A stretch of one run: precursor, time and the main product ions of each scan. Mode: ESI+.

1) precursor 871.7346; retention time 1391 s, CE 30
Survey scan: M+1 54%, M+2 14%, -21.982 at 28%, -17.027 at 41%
- VS (>50%): 871.7413
- S (15-50%): 615.4950 695.4933
- M (4-15%): 74.0962 80.1062 109.1006 121.0469 173.1976 177.2273 252.7913 283.0368 353.6635 474.8315

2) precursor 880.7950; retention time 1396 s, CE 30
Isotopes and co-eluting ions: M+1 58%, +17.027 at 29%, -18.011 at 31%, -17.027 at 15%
- VS (>50%): 67.0537 81.0696 92.0091 95.0854 97.1011 109.1011 549.4860 563.4968 575.4958
- S (15-50%): 83.0290 83.0852 123.1168 207.9248 223.8203 226.8299 293.2517 376.1923

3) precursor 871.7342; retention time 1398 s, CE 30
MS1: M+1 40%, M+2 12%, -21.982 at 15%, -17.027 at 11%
- VS (>50%): 871.7280
- S (15-50%): 74.0964
- M (4-15%): 69.0695 83.0856 84.0748 88.8613 92.0105 95.0850 101.9112 401.4123 464.0759 538.8370 564.0993 615.4896

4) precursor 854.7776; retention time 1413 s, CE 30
- VS (>50%): 80.9479 81.0700 83.0856 95.0857 109.1012 123.1167 551.5046 563.5026
- S (15-50%): 69.0701 71.0858 85.1014 97.1012 107.0853 111.1172 135.1169 143.9882 565.5179 796.6374

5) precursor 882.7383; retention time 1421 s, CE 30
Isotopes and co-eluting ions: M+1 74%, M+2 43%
- VS (>50%): 67.0541 81.0696 83.0856 92.0078 95.0854 97.1011 109.1007
- S (15-50%): 71.0853 121.1017 218.8615 225.0015 237.8419 287.7746 814.7930

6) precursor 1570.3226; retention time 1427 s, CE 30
- VS (>50%): 783.6443 784.6476 809.6572 810.6579
- M (4-15%): 128.8910 149.1322 208.5857 217.5779 369.1080 474.0739 533.4568 546.4434 842.2379 858.4091 1089.3990 1165.5282

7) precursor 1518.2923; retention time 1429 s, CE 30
- VS (>50%): 757.6246 758.6259 783.6393 784.6425
- S (15-50%): 151.3861 165.9592 358.4392 399.4220 1371.3635

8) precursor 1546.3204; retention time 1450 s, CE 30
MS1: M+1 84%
- VS (>50%): 771.6430 797.6625
- M (4-15%): 111.3307 126.9265 139.4722 143.0751 144.4161 196.4164 199.8261 200.6051 215.1738 281.8533 521.4531 543.4330 589.7717 691.4746

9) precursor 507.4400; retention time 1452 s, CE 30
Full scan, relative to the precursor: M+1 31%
- VS (>50%): 57.0699 71.0855 81.0697 83.0853 95.0857 507.4446
- S (15-50%): 67.0543 69.0696 85.1009 92.0088 109.1006 121.1008 135.1161 180.1637 202.9689 237.8037 333.9837 349.7582

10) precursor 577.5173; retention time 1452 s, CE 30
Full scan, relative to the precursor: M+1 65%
- VS (>50%): 57.0700 67.0541 69.0699 71.0853 81.0699 83.0852 95.0854 577.5100
- S (15-50%): 54.9923 84.9569 97.1012 109.1011 111.0807 164.8001 246.9775 291.7738 390.3274

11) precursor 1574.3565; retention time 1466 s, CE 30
- VS (>50%): 785.6623 811.6769
- M (4-15%): 199.9631 215.6187 231.4163 307.9648 557.4552 569.4628 1039.1497 1294.2953
- W (<4%): 112.2648 122.5971 139.8148 151.5091 153.7462

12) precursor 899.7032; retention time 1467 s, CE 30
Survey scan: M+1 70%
- VS (>50%): 92.0080 899.7088
- S (15-50%): 67.0545 81.0697 83.0852 107.0852 121.1003 188.0406 421.9177

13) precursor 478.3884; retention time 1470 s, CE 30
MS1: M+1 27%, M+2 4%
- VS (>50%): 88.1119

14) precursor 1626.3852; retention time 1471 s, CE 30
- VS (>50%): 811.6857 812.6789 837.6950 838.6975
- S (15-50%): 583.4691 586.6876 673.6458 863.7142 1086.1813
- M (4-15%): 120.0255 121.1000 121.8039 158.2881 161.7338 179.8088 403.1116

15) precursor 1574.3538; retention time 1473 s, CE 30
- VS (>50%): 785.6588 786.6663 811.6743 812.6752
- S (15-50%): 549.4734 557.4537 621.3726 815.5063 1209.9480 1338.7662 1462.0546
- M (4-15%): 144.4901 153.1690 259.9937 351.7068 370.9244 535.4626 610.5422

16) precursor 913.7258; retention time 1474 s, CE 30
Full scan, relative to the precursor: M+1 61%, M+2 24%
- VS (>50%): 913.7178
- S (15-50%): 81.0697 95.0854 97.1002 100.9348 103.0937 160.8087 238.1501 272.0776 357.1394 563.5027 585.4822 594.2225 659.5006 830.2830
- M (4-15%): 80.1090

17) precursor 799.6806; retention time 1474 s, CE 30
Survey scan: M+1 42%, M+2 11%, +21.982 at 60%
- VS (>50%): 799.6750
- S (15-50%): 69.0698 81.0699 92.0089 95.0854
- M (4-15%): 57.0699 71.0855 83.0853 109.1015 275.8496 311.2555 523.4781 549.4851 571.4717 659.9360

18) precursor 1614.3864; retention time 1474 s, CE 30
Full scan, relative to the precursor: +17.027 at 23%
- VS (>50%): 811.6873 812.6791 825.6969 826.6856
- S (15-50%): 292.8169 579.3041 1097.6940 1218.8447 1597.3552
- M (4-15%): 121.1004

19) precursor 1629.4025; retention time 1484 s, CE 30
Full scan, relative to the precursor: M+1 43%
- VS (>50%): 825.6923 826.6967
- M (4-15%): 547.4692 549.4908 550.4878 569.4553 570.4584 571.4716 572.4756 800.6794 825.8453 830.6779 851.7084 852.7131
- W (<4%): 283.1047 602.6111 925.9006 1088.4568

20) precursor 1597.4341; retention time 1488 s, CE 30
- VS (>50%): 549.4881 550.4906
- S (15-50%): 521.4579 522.4592 523.4705 547.4681 548.4779
- M (4-15%): 121.1006 123.1161 135.1156 217.0713 237.2198 239.2358 271.5796 391.4583 524.4762 535.4721 862.3815

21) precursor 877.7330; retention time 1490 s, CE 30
- VS (>50%): 74.0962
- M (4-15%): 75.0994

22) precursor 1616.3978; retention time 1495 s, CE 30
- VS (>50%): 799.6721 839.7098
- S (15-50%): 585.4828 825.6940
- M (4-15%): 173.7835 543.4356 813.6951

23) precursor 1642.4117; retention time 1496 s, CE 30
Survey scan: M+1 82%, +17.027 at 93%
- VS (>50%): 825.6938 839.7038
- S (15-50%): 569.4655 851.6987 1236.5127
- M (4-15%): 121.0310 145.6416 255.4231 344.2887

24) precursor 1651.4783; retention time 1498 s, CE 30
- VS (>50%): 547.4702 563.5033
- S (15-50%): 237.2203 548.4686 564.5027 676.7487 749.6195 923.4388
- M (4-15%): 119.6615 131.5488 133.5918 156.4091 174.2776 201.9870 284.4793

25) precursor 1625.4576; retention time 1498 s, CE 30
- VS (>50%): 563.5000
- S (15-50%): 521.4575 535.4730 537.4882 547.4705 549.4899
- M (4-15%): 228.5204 242.1408 627.9915 672.5913 802.1979 1415.3341

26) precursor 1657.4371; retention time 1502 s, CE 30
- VS (>50%): 840.7122
- S (15-50%): 585.4886 839.7147 841.7194 865.7313 866.7339
- M (4-15%): 209.0624 336.9012 355.3761 414.7403 500.5886 552.1378 597.4810 807.1785 813.6908 814.6940 867.7303 1067.3727

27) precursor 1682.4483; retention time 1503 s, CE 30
- VS (>50%): 839.7031 840.7131 865.7181 866.7286
- S (15-50%): 611.5058
- M (4-15%): 121.3260 145.3376 155.4524 222.1625 422.0041 561.4892 584.2292 597.4871 1465.5895 1568.4521

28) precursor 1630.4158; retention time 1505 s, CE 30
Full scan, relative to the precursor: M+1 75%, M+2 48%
- VS (>50%): 813.6854 839.7079
- M (4-15%): 549.4899 571.4703 585.4827 694.4513 1410.3275 1538.9679
- W (<4%): 114.3285 141.2617 141.8559 143.6878 150.1503 153.7088 302.9063 306.7647 351.8635 355.9386

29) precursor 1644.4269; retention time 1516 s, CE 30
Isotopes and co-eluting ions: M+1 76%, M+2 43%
- VS (>50%): 813.6893 853.7188
- S (15-50%): 839.6998
- M (4-15%): 160.0174 180.1208 196.6354 243.9774 309.2935 357.0220 378.9338 503.8157 557.4510 571.4650 695.4587 696.5718 827.7118 890.2523 1285.3712

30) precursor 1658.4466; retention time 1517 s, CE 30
- VS (>50%): 827.7069 828.7117 853.7230 854.7299
- M (4-15%): 417.3355 571.4699 597.4876 814.9797 986.8447
- W (<4%): 116.3824 120.9603 132.0067 229.2954

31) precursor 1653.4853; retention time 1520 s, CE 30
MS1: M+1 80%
- VS (>50%): 549.4895 577.5160
- S (15-50%): 388.3604 551.4996 561.4862 563.5031 575.5018 735.1939 757.4673 854.2021 1069.3540
- M (4-15%): 121.1008 123.1158 139.9545 170.2456 273.7033

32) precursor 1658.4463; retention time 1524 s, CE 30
- VS (>50%): 827.7088 828.7111 853.7160 854.7288
- S (15-50%): 597.4819 879.7387 880.7429
- M (4-15%): 114.0571 122.8455 143.9988 207.3659 310.4077 427.9768 441.8355 549.4905 1204.6348

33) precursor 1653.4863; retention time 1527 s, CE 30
- VS (>50%): 549.4884 577.5149
- S (15-50%): 551.5004 563.5019 575.5055
- M (4-15%): 121.1001 123.1160 124.9050 135.1159 137.1314 237.2187 425.3786 484.7375 658.5798
- W (<4%): 116.0584

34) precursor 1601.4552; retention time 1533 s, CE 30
- VS (>50%): 523.4677 549.4907 550.4913 551.4990 552.5062
- S (15-50%): 524.4713 537.4875
- M (4-15%): 123.1156 132.7672 144.1839 164.9270 215.1119 215.3365 239.2355 268.8144 367.9905 434.5700 966.4094

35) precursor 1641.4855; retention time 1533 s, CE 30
- VS (>50%): 549.4896 550.4899
- S (15-50%): 551.5012 563.5068 565.5136 1585.1910
- M (4-15%): 349.0334 382.1765 543.6064 552.5148 564.5060 620.9720 790.4776 880.0614 933.4008 999.7246 1037.3596 1381.3889

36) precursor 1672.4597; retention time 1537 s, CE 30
- VS (>50%): 827.7091 867.7377 868.7421
- S (15-50%): 597.4874 828.7142
- M (4-15%): 137.4496 173.4526 215.1488 378.8907 397.0619 416.0232 549.4851 600.5160 610.5002 853.7375 867.6004

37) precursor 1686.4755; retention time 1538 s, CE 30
- VS (>50%): 841.7289 867.7379 868.7432
- S (15-50%): 842.7261
- M (4-15%): 143.9793 158.2553 183.4013 205.6601 214.6772 225.9230 227.5377 255.8878 413.7754 496.7483 563.5030 564.6728 585.4822 597.4808

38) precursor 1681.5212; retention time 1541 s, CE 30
- VS (>50%): 563.5040 591.5298
- S (15-50%): 549.4891 564.5104 565.5190 575.5062 576.5104 577.5168 592.5388 1092.4915 1132.1527 1658.0596
- M (4-15%): 121.1006 123.1159 167.0736 275.2358 361.3436 461.6498

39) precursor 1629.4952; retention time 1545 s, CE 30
- VS (>50%): 537.4873 549.4839 551.5018 563.5045 565.5187
- S (15-50%): 394.2594 438.5203 449.4611 449.9974 455.9078 523.4748 524.4857 538.4877 550.4936 564.5053 566.5204 717.2125 808.1389

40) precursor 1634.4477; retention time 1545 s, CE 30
- VS (>50%): 815.7123 816.7096 841.7290 842.7291
- M (4-15%): 121.4237 129.9137 135.2809 157.0036 171.2316 171.8722 180.8303 180.8475 206.7750 559.4691 585.4827 748.9568 1273.8232
- W (<4%): 117.2148

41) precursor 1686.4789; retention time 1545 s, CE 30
- VS (>50%): 841.7271 867.7369 868.7413
- S (15-50%): 842.7314
- M (4-15%): 147.7309 167.5317 171.6455 186.4204 322.0202 585.4764 611.4956 616.3358 632.5847 893.7383 894.7625 1129.8477 1296.8743

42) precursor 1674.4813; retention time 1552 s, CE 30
- VS (>50%): 841.7272 842.7274 855.7358 856.7408
- S (15-50%): 585.4832 586.4852
- M (4-15%): 125.3758 215.2359 444.4594 460.2989 478.5298 563.4982 864.4257 1086.0968 1524.4862

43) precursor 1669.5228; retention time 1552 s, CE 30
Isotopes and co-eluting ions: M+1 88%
- VS (>50%): 563.5053
- S (15-50%): 551.5055 577.5222 579.5354
- M (4-15%): 166.7213 215.1440 326.1081 482.7509 492.9723 537.4871 565.5204 580.8199 698.6594 1359.4955

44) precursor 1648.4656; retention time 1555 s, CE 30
- VS (>50%): 815.7126 841.7305 855.7401 856.7466
- S (15-50%): 585.4873 816.7117 829.7242 830.7234 842.7278 965.3204
- M (4-15%): 121.5779 131.3128 137.1689 162.5793 203.2531 459.6113 494.6759

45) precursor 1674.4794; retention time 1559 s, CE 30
- VS (>50%): 881.7570
- S (15-50%): 815.7138 841.7227 855.7433
- M (4-15%): 119.8513 144.0643 226.8036 236.8132 324.9667 437.0759 455.3692 575.2272 613.5087 709.3543 863.4294 1094.2247 1150.3923

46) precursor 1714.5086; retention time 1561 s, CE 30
- VS (>50%): 855.7391 881.7593
- M (4-15%): 180.6793 230.3094 230.4144 244.9155 262.7450 414.3751 427.7845 599.5011 1133.8778 1145.8934 1252.2009
- W (<4%): 145.4335

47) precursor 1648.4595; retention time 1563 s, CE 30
- VS (>50%): 815.7088 855.7349 856.7490
- S (15-50%): 125.1980 134.1221 134.9785 299.5177 333.8969 538.8318

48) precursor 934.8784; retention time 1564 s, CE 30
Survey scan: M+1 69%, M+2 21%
- VS (>50%): 102.1273
- W (<4%): 74.0962 85.1008

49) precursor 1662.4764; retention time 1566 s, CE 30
- VS (>50%): 829.7239 830.7231 855.7413 856.7402
- S (15-50%): 573.4849
- M (4-15%): 271.2282 284.6243 338.1410 412.0903 428.8694 457.9596 546.6376 551.5059 574.4894 585.4881 599.5004 600.9288 1630.5646

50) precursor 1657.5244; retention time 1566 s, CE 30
- VS (>50%): 551.5055 577.5136
- S (15-50%): 390.7283 537.4878 563.5031 565.5189 591.5331
- M (4-15%): 123.1160 124.0076 129.5648 131.6905 137.2673 207.3713 293.4325 347.1207 500.1985 578.2341

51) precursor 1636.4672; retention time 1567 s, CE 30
- VS (>50%): 829.7225
- S (15-50%): 573.4750
- M (4-15%): 486.8199 551.5021 667.9047 729.2158 811.3596 906.4146
- W (<4%): 152.0079 161.8532 214.7493 231.5276 252.4983 323.9721 352.4531 389.2706 390.1011 430.3210

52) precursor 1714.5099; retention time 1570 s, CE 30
- VS (>50%): 855.7368 856.7402 881.7558 882.7555
- S (15-50%): 577.5179 599.4999 907.7720
- M (4-15%): 167.9461 215.4714 334.6621 419.6454 1087.2507 1214.6438 1672.5726

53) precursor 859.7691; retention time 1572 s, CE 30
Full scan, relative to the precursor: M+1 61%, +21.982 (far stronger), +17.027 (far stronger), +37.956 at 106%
- VS (>50%): 67.0542 69.0698 71.0853 81.0696 83.0853 95.0853 97.1011 109.1007 603.5306
- S (15-50%): 92.0108 93.0695 111.1163 248.8583 402.4684 429.5059 577.5155 595.6714 828.6725

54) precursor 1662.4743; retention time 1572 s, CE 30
- VS (>50%): 829.7288 830.7269 855.7480 856.7422
- S (15-50%): 551.5057 749.3661 1155.9720
- M (4-15%): 127.0984 139.1867 143.8799 158.3527 173.9379 268.7185 351.5070 385.2151

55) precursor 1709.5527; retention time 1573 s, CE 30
- VS (>50%): 577.5154
- S (15-50%): 551.5006 578.5221 603.5315 604.5421
- M (4-15%): 121.1004 135.1162 140.5838 142.0484 146.4249 265.2509 502.1038 513.1888 605.5522 646.4487 1131.6821

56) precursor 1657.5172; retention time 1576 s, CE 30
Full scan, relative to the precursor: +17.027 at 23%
- VS (>50%): 551.4996 552.5080 577.5165
- S (15-50%): 578.5193
- M (4-15%): 153.2726 239.2357 515.1801 527.8522 549.4805 606.8121 769.1492 824.7498 938.7962 1038.6592
- W (<4%): 123.1167

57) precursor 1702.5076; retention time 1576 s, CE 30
- VS (>50%): 855.7418 856.7473 869.7529 870.7606
- S (15-50%): 386.3082 413.8037 577.5153 599.4998 860.1300 1095.1476 1459.8551
- M (4-15%): 118.9120 129.2717 140.0850 184.5695 219.7769 224.2470 309.9526

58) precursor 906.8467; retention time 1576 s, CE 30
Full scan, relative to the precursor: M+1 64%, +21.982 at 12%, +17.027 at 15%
- VS (>50%): 74.0962

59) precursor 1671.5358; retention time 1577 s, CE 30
- VS (>50%): 551.4993 577.5159
- S (15-50%): 497.1205 565.5187 591.5471 1101.4117
- M (4-15%): 115.5091 126.5741 130.2977 140.9332 157.5224 204.7011 229.6173 284.8087

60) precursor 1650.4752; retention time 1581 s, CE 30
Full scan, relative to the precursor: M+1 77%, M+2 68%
- VS (>50%): 829.7251 843.7394
- S (15-50%): 573.4838
- M (4-15%): 169.0974 169.3854 197.2855 197.9088 197.9278 225.7482 371.4697 484.0094 532.4827 551.4993 581.9041 587.5034 858.3594 1239.9399
- W (<4%): 113.3895

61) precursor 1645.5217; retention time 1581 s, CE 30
- VS (>50%): 551.5001 565.5177
- M (4-15%): 132.2825 158.0828 160.2821 366.9677 1228.9542
- W (<4%): 125.1086

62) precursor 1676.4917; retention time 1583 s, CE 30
- VS (>50%): 829.7244 830.7210 869.7542 870.7586
- M (4-15%): 169.4279 199.3586 407.1408 481.2579 551.5062 555.3348 573.4845 589.3494 599.5006 600.5039 1209.4591 1253.7572
- W (<4%): 144.7027 204.1221

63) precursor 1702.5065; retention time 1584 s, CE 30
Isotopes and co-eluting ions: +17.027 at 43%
- VS (>50%): 855.7426 856.7502 869.7574 895.7692 896.7747
- S (15-50%): 125.9396 143.2731 181.5476 205.1585 457.6172 653.8533 698.6771 870.7646 1156.5300

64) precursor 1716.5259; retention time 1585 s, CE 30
- VS (>50%): 869.7535 870.7606
- M (4-15%): 565.5190 577.5165 588.5096 591.5339 599.5020 613.5112 614.5178
- W (<4%): 486.4636 519.5871 587.5013 600.5030 609.8868 636.5715 800.0456 889.9749 1217.3895

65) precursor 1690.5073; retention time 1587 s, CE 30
- VS (>50%): 843.7391 844.7469 869.7541 870.7585
- M (4-15%): 179.6860 191.5782 233.9299 348.7028 440.0807 565.5170 573.4791 578.5239 587.5018 613.5220 1283.7958 1643.1808
- W (<4%): 121.1004 127.1052

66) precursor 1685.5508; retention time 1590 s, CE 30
- VS (>50%): 565.5172
- S (15-50%): 239.2361 551.5056 577.5184 591.5336
- M (4-15%): 123.1159 127.1042 138.8338 186.1283 271.7024 273.3217 434.4490 473.1301 563.4970 1491.7397

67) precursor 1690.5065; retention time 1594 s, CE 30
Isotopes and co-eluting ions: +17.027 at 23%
- VS (>50%): 869.7581 870.7615
- S (15-50%): 843.7421 844.7473
- M (4-15%): 129.2636 182.9790 251.0989 346.1408 364.5472 562.4899 613.5204 955.9067 1503.7250

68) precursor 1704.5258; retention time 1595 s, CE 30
- VS (>50%): 843.7401 844.7396 883.7759 884.7717
- S (15-50%): 613.5154 858.7669 867.9550 988.6934 1136.3549
- M (4-15%): 120.9069 125.0519 127.1533 133.8763 155.8059 186.4179 187.7903 200.2462 225.7995

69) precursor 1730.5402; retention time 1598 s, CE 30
- VS (>50%): 869.7623 870.7587 883.7719 884.7703
- S (15-50%): 591.5350 613.5174 614.5176
- M (4-15%): 208.5374 272.5112 354.1970 434.4949 1061.1111

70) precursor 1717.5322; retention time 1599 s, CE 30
- VS (>50%): 857.7480 869.7556 870.7568 871.7639 883.7746
- S (15-50%): 287.2425 345.3906 427.0728 613.5161 616.3074 812.3557 1293.5402 1521.7465
- M (4-15%): 183.8166 210.8229 213.6831 261.0427 347.6636

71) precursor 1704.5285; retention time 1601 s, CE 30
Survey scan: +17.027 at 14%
- VS (>50%): 857.7540 858.7551 869.7563 870.7646 883.7744 884.7733
- S (15-50%): 565.5135 613.5152 843.7394 844.7386 852.9613 1087.4962 1088.6837 1089.6007
- M (4-15%): 174.1587 226.5208 252.9861 256.1833

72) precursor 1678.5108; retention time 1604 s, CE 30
- VS (>50%): 843.7369 844.7427 857.7471 858.7563
- S (15-50%): 565.5176 588.5043
- M (4-15%): 132.3583 192.5011 234.5846 315.6075 417.4049 419.5030 587.4983 599.1732

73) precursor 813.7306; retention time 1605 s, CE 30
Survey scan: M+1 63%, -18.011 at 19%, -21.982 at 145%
- VS (>50%): 813.7258
- S (15-50%): 57.0700
- M (4-15%): 71.0855 85.1011 92.0076 184.0733 274.8851 329.7697 351.7695 680.1178

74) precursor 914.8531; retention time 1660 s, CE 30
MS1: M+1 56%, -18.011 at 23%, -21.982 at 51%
- VS (>50%): 71.0856 85.1011 92.0079
- S (15-50%): 109.1016 182.1356 230.7895 368.3057 400.0115 465.5654 644.2713 858.3940

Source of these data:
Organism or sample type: Mus musculus
Mass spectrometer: Thermo Q Exactive Orbitrap
Time: 96 h
Treatment: branched-chain fatty acid mix (iso-FA 16:0, iso-FA 17:0, anteiso-FA 17:0)
Strain: 3T3-L1
Material: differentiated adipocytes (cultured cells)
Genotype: wild type
Dose: 100 uM
Data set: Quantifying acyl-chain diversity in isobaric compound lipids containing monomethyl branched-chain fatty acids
